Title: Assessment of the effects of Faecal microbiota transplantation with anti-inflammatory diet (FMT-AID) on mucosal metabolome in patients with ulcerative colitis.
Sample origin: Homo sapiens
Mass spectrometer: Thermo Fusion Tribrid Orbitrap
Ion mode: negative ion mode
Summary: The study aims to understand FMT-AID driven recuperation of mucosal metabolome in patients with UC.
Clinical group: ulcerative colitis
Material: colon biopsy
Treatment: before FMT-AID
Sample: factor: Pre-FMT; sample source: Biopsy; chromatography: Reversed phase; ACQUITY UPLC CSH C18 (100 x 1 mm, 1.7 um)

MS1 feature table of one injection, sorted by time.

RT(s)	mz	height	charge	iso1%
326	379.0505	7.7e3	-	-
326	346.0561	5.4e3	-	-
328	277.0654	1.0e5	1	17
328	291.1352	7.3e4	-	-
328	142.0661	5.3e4	-	-
328	306.0767	4.0e4	-	-
328	583.3604	3.9e4	1	34
328	481.1401	3.7e4	-	-
328	497.1893	2.7e4	-	-
328	297.1557	1.8e4	-	-
328	511.1506	1.6e4	-	-
328	345.0529	1.4e4	-	-
328	579.0274	9.3e3	-	-
328	136.0331	8.5e3	-	-
328	135.9019	6.7e3	-	-
329	227.1402	9.1e4	1	14
329	464.2154	2.0e4	-	-
329	259.0760	1.4e4	-	-
329	272.1618	1.2e4	-	-
329	303.1716	1.0e4	-	-
329	150.9823	6.6e3	-	-
329	497.5691	6.4e3	-	-
329	137.0355	6.3e3	-	-
329	172.9579	5.5e3	-	-
331	240.9943	5.5e4	-	-
331	541.2995	4.3e4	-	-
331	227.1038	4.3e4	-	-
331	732.2887	3.2e4	-	-
331	662.1579	1.9e4	-	-
331	508.1180	1.3e4	-	-
331	328.1880	1.2e4	-	-
331	513.3410	1.1e4	-	-
331	649.0820	1.0e4	-	-
331	180.8996	5.6e3	-	-
333	295.1400	4.0e4	-	-
333	219.0511	3.9e4	-	-
333	544.2265	3.7e4	-	-
333	246.0807	3.6e4	-	-
333	192.0666	3.1e4	-	-
333	302.1360	2.8e4	-	-
333	249.0382	2.5e4	-	-
333	143.0349	2.2e4	-	-
333	295.1277	1.7e4	-	-
333	393.1418	1.4e4	-	-
333	125.0243	1.3e4	-	-
333	130.0589	1.0e4	-	-
333	176.0353	1.0e4	-	-
333	252.9036	9.5e3	-	-
333	240.9030	8.4e3	-	-
335	208.0616	5.1e4	-	-
335	667.0926	4.7e4	1	23
335	146.9232	3.2e4	-	-
335	127.0399	2.3e4	-	-
335	236.0929	1.8e4	-	-
335	279.0988	1.4e4	-	-
335	293.1146	1.2e4	-	-
335	610.0597	9.2e3	-	-
335	326.9037	8.9e3	-	-
335	173.1183	8.2e3	-	-
335	143.9352	7.9e3	-	-
335	147.0662	5.8e3	-	-
337	342.0879	8.4e4	-	-
337	526.1617	4.1e4	-	-
337	126.9049	2.3e4	-	-
337	289.8856	1.8e4	-	-
337	291.0447	1.7e4	-	-
337	161.0819	1.1e4	-	-
337	99.0450	1.1e4	-	-
337	142.9289	1.0e4	-	-
337	443.8656	9.9e3	-	-
337	222.9499	9.8e3	-	-
337	112.0039	8.1e3	-	-
337	208.9341	7.8e3	-	-
337	650.0521	6.4e3	-	-
337	385.8679	6.2e3	-	-
337	174.9818	5.7e3	-	-
338	91.0132	4.2e4	-	-
338	142.0508	3.9e4	-	-
338	275.0321	3.3e4	-	-
338	320.0126	1.9e4	-	-
338	148.0437	1.6e4	-	-
338	326.0279	1.6e4	-	-
338	193.9519	1.2e4	-	-
338	330.1673	1.1e4	-	-
338	513.2027	9.8e3	-	-
338	289.9798	8.9e3	-	-
338	342.0598	6.8e3	-	-
340	90.9945	2.9e4	-	-
340	192.0302	2.5e4	-	-
340	174.9604	8.1e3	-	-
340	290.9673	6.3e3	-	-
340	215.0926	6.1e3	-	-
342	291.0988	2.3e4	-	-
342	428.2881	2.0e4	-	-
342	126.0308	1.9e4	-	-
342	375.8781	1.5e4	-	-
342	188.0353	1.4e4	-	-
342	286.9699	1.1e4	-	-
342	136.0331	6.0e3	-	-
342	248.0777	5.8e3	-	-
